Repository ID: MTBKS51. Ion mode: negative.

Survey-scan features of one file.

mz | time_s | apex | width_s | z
577.984 | 271 | 3.3e1 | 4 | -
1013.052 | 271 | 2.1e1 | 3 | -
571.996 | 271 | 1.7e1 | 4 | -
248.852 | 271 | 1.5e1 | 3 | -
627.947 | 271 | 1.4e1 | 3 | -
534.987 | 271 | 1.3e1 | 4 | -
811.304 | 271 | 1.1e1 | 3 | -
533.995 | 271 | 8.1e0 | 5 | -
332.016 | 271 | 3.8e1 | 5 | -
547.986 | 271 | 3.7e1 | 4 | -
777.266 | 271 | 1.9e1 | 4 | -
573.991 | 271 | 1.6e1 | 3 | -
529.995 | 272 | 2.2e1 | 4 | -
741.222 | 272 | 1.5e1 | 4 | -
581.188 | 273 | 2.9e1 | 5 | -
512.056 | 273 | 2.6e1 | 4 | -
421.161 | 273 | 1.3e1 | 2 | -
585.033 | 275 | 7.1e0 | 4 | -
414.079 | 275 | 1.7e1 | 4 | -
1016.252 | 276 | 1.5e1 | 3 | -
748.028 | 276 | 1.2e1 | 3 | -
630.071 | 277 | 3.7e1 | 3 | -
603.610 | 277 | 3.2e1 | 3 | 2
1157.326 | 277 | 2.7e1 | 3 | -
657.073 | 277 | 1.0e1 | 4 | -
704.047 | 277 | 7.1e0 | 5 | -
813.304 | 277 | 4.1e0 | 3 | -
793.014 | 277 | 2.8e1 | 4 | -
173.879 | 277 | 5.1e0 | 4 | -
645.152 | 278 | 3.5e1 | 4 | -
959.374 | 278 | 3.8e1 | 4 | -
871.337 | 278 | 4.1e0 | 4 | -
206.973 | 279 | 1.1e1 | 5 | -
483.201 | 280 | 3.0e0 | 4 | -
162.987 | 280 | 1.2e1 | 7 | -
146.943 | 281 | 1.1e1 | 11 | -
102.947 | 281 | 2.1e1 | 7 | -
480.074 | 281 | 1.6e1 | 7 | -
134.987 | 281 | 1.2e1 | 3 | -
446.051 | 281 | 9.1e0 | 3 | -
183.018 | 282 | 1.7e1 | 13 | -
575.125 | 282 | 1.2e1 | 4 | -
510.192 | 283 | 1.4e1 | 3 | -
783.281 | 283 | 1.0e1 | 3 | -
946.238 | 283 | 6.1e0 | 5 | -
797.282 | 284 | 1.5e1 | 4 | -
813.237 | 284 | 4.1e0 | 4 | -
454.021 | 284 | 3.8e1 | 3 | -
369.038 | 285 | 1.5e1 | 4 | -
161.045 | 285 | 1.2e1 | 5 | -
595.212 | 285 | 6.1e0 | 3 | -
761.303 | 285 | 5.1e0 | 6 | -
397.149 | 286 | 2.8e1 | 5 | -
718.285 | 286 | 2.8e1 | 5 | -
128.930 | 286 | 4.1e0 | 5 | -
207.014 | 287 | 3.5e1 | 3 | -
551.228 | 287 | 9.1e0 | 4 | -
112.988 | 287 | 7.1e0 | 3 | -
812.256 | 287 | 4.1e0 | 5 | -
635.207 | 288 | 1.7e1 | 6 | -
505.125 | 288 | 3.8e1 | 4 | -
183.015 | 288 | 1.6e1 | 11 | -
1004.339 | 288 | 5.1e0 | 4 | -
606.049 | 289 | 4.1e0 | 5 | -
306.071 | 289 | 4.1e0 | 5 | -
145.930 | 290 | 1.2e1 | 5 | -
173.870 | 290 | 8.1e0 | 3 | -
102.951 | 291 | 2.2e1 | 11 | -
981.316 | 291 | 2.1e1 | 4 | -
965.328 | 291 | 2.4e1 | 5 | -
195.070 | 292 | 8.1e0 | 3 | -
143.954 | 293 | 1.0e1 | 5 | -
651.198 | 293 | 8.7e0 | 4 | -
740.068 | 294 | 3.5e1 | 3 | -
1467.167 | 294 | 3.3e1 | 4 | -
1094.140 | 294 | 3.2e1 | 5 | -
836.998 | 294 | 8.1e0 | 4 | -
1128.078 | 294 | 2.8e1 | 5 | -
1465.162 | 294 | 2.8e1 | 4 | -
780.039 | 294 | 2.6e1 | 4 | -
832.000 | 294 | 2.6e1 | 3 | -
1805.214 | 294 | 2.3e1 | 2 | -
135.047 | 294 | 2.2e1 | 3 | -
204.076 | 294 | 6.0e0 | 4 | -
1041.191 | 295 | 3.8e1 | 5 | -
696.154 | 295 | 2.3e1 | 4 | -
203.078 | 295 | 2.0e1 | 3 | -
482.001 | 295 | 2.5e1 | 2 | -
617.055 | 295 | 2.4e1 | 7 | -
152.046 | 295 | 2.1e1 | 5 | -
115.921 | 295 | 1.8e1 | 5 | -
117.927 | 295 | 6.7e0 | 7 | -
580.154 | 295 | 6.1e0 | 3 | -
1126.071 | 296 | 3.4e1 | 6 | 1
465.942 | 296 | 3.1e1 | 4 | -
351.020 | 296 | 2.5e1 | 2 | -
848.990 | 296 | 1.8e1 | 3 | -
489.953 | 296 | 1.5e1 | 4 | -
595.131 | 296 | 1.3e1 | 5 | -
600.920 | 296 | 1.2e1 | 4 | -
428.970 | 296 | 1.0e1 | 5 | -
711.151 | 298 | 3.6e1 | 4 | -
147.048 | 298 | 2.2e1 | 4 | -
203.069 | 298 | 1.7e1 | 5 | -
846.982 | 298 | 6.1e0 | 3 | -
1125.053 | 298 | 3.1e1 | 4 | -
231.935 | 298 | 2.6e1 | 6 | -
342.110 | 298 | 2.3e1 | 7 | -
804.018 | 298 | 1.9e1 | 3 | -
815.965 | 298 | 8.1e0 | 3 | -
1070.142 | 299 | 3.3e1 | 5 | -
729.082 | 299 | 2.5e1 | 3 | -
166.058 | 299 | 1.9e1 | 3 | -
121.033 | 299 | 1.4e1 | 3 | -
787.985 | 299 | 1.2e1 | 5 | -
750.034 | 299 | 1.1e1 | 4 | -
349.007 | 299 | 2.4e1 | 4 | -
115.920 | 299 | 1.6e1 | 3 | -
183.018 | 299 | 1.3e1 | 5 | -
409.038 | 299 | 1.3e1 | 2 | -
188.948 | 299 | 1.1e1 | 6 | -
579.123 | 299 | 1.1e1 | 4 | -
699.114 | 300 | 2.5e1 | 5 | -
777.059 | 300 | 2.2e1 | 5 | -
440.969 | 300 | 1.2e1 | 5 | -
525.005 | 301 | 1.5e1 | 5 | -
193.048 | 301 | 1.0e1 | 4 | -
715.104 | 301 | 8.1e0 | 5 | -
117.930 | 302 | 8.1e0 | 4 | -
100.931 | 302 | 9.1e0 | 4 | -
445.108 | 303 | 2.2e1 | 3 | -
134.985 | 303 | 8.1e0 | 3 | -
694.130 | 303 | 5.1e0 | 5 | -
401.131 | 303 | 3.2e1 | 5 | -
102.951 | 303 | 2.0e1 | 8 | -
577.150 | 303 | 6.8e0 | 5 | -
115.923 | 304 | 1.5e1 | 3 | -
174.882 | 304 | 6.1e0 | 3 | -
499.168 | 304 | 1.3e1 | 4 | -
680.149 | 306 | 1.4e1 | 6 | -
617.286 | 306 | 6.1e0 | 5 | -
119.050 | 307 | 3.8e1 | 4 | -
146.943 | 307 | 1.3e1 | 5 | -
118.993 | 307 | 7.1e0 | 5 | -
103.920 | 307 | 1.0e1 | 7 | -
134.989 | 307 | 9.1e0 | 3 | -
115.919 | 308 | 1.3e1 | 8 | -
808.298 | 308 | 5.1e0 | 6 | -
561.127 | 309 | 1.2e1 | 4 | -
162.893 | 309 | 4.1e0 | 7 | -
257.129 | 310 | 2.8e1 | 4 | -
777.274 | 310 | 4.1e0 | 4 | -
349.065 | 311 | 6.1e0 | 3 | -
820.294 | 311 | 5.1e0 | 6 | -
353.101 | 311 | 2.3e1 | 5 | -
235.104 | 311 | 1.6e1 | 5 | -
761.265 | 311 | 1.0e1 | 5 | -
877.265 | 311 | 4.1e0 | 4 | -
183.014 | 312 | 1.5e1 | 6 | -
161.044 | 312 | 7.7e0 | 3 | -
468.036 | 312 | 5.1e0 | 4 | -
180.902 | 312 | 4.1e0 | 4 | -
533.175 | 312 | 1.7e1 | 4 | -
102.948 | 313 | 2.2e1 | 9 | -
162.982 | 313 | 1.4e1 | 7 | -
101.024 | 313 | 5.1e0 | 5 | -
731.075 | 313 | 2.1e1 | 5 | -
115.003 | 313 | 1.2e1 | 6 | -
583.216 | 313 | 8.1e0 | 4 | -
118.998 | 313 | 7.1e0 | 5 | -
161.049 | 313 | 6.1e0 | 4 | -
995.333 | 314 | 5.4e0 | 3 | -
114.931 | 314 | 5.1e0 | 5 | -
579.108 | 314 | 6.1e0 | 6 | -
678.135 | 315 | 3.7e1 | 6 | -
701.100 | 315 | 7.7e0 | 5 | -
551.161 | 315 | 6.5e0 | 3 | -
121.028 | 316 | 2.8e1 | 4 | -
747.280 | 316 | 8.8e0 | 3 | -
500.150 | 317 | 3.8e1 | 4 | -
753.233 | 317 | 1.7e1 | 5 | -
557.033 | 317 | 8.2e0 | 5 | -
624.161 | 318 | 3.2e1 | 5 | -
807.296 | 318 | 2.6e1 | 4 | -
759.240 | 318 | 1.9e1 | 3 | -
845.203 | 318 | 1.0e1 | 4 | -
103.919 | 318 | 8.1e0 | 3 | -
492.096 | 318 | 5.1e0 | 4 | -
134.993 | 318 | 8.1e0 | 6 | -
223.062 | 319 | 3.3e1 | 8 | -
537.337 | 319 | 8.1e0 | 5 | -
535.312 | 319 | 8.1e0 | 4 | -
792.259 | 319 | 8.3e0 | 4 | -
428.109 | 319 | 5.1e0 | 4 | -
797.273 | 320 | 2.1e1 | 5 | -
782.301 | 320 | 9.1e0 | 4 | -
206.978 | 321 | 1.5e1 | 5 | -
856.312 | 321 | 1.3e1 | 3 | -
759.253 | 321 | 2.9e1 | 6 | -
133.019 | 321 | 1.4e1 | 3 | -
